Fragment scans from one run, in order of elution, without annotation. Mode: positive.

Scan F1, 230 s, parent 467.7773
139.0506:42 155.0970:49 172.9942:44 199.1295:53 219.1109:44 221.1381:84 243.0036:49 331.2043:43 367.2048:44 465.2419:100

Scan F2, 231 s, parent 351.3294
189.1028:71 209.1130:57 214.9891:54 245.7908:71 261.0604:46 287.1139:56 289.1269:54 333.3006:67 349.1602:78 349.1925:100

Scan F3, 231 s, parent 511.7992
124.0840:39 144.0790:41 166.0897:46 318.1433:40 503.9291:54 504.1391:41 504.2961:68 506.2914:100 506.9424:70 509.9727:89

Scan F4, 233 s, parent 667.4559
189.0536:75 254.1559:75 265.1531:88 381.0251:100 387.1475:73 480.1671:73 493.2750:72 493.5092:90 515.1990:73 622.1584:75

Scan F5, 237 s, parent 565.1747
133.0849:48 199.1241:47 221.1340:100 232.1308:70 265.1604:47 309.1889:44 371.2117:45 562.9985:82 563.3372:95 563.6714:51

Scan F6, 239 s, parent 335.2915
113.9294:80 123.0421:81 137.0585:78 187.0750:90 234.0760:92 243.1026:90 244.9923:100 251.1603:78 273.0912:92 305.8422:90

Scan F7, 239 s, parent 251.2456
107.9628:48 112.0238:39 116.0632:42 161.9789:49 174.0714:55 185.0232:62 193.0386:59 233.1637:55 234.9446:51 249.1421:100

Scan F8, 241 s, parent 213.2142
78.0754:60 110.9733:68 125.0879:68 134.0976:60 135.1157:68 153.0986:84 169.0777:69 191.0670:100 193.1610:84 195.1177:82

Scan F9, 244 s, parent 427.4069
133.0996:89 148.0859:82 213.0852:65 223.0639:64 227.1269:68 228.0064:76 239.1051:64 257.1882:88 355.9003:92 402.1405:100

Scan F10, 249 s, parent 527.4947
177.1088:54 199.1227:71 221.1385:100 263.1320:38 300.1900:42 432.9883:41 490.0323:45 521.5644:42 521.8143:44 523.0651:44

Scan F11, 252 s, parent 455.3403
131.0687:30 137.0540:27 139.1069:29 155.0970:29 185.0504:28 229.2879:39 341.1567:28 392.1119:36 453.2093:100 453.2704:37

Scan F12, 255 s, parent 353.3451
149.0025:39 195.8329:36 205.1241:43 231.1055:36 249.1843:37 260.9899:36 288.0320:36 313.3104:49 351.1711:46 351.2052:100

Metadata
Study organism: Homo sapiens
Instrument: maXis
Title: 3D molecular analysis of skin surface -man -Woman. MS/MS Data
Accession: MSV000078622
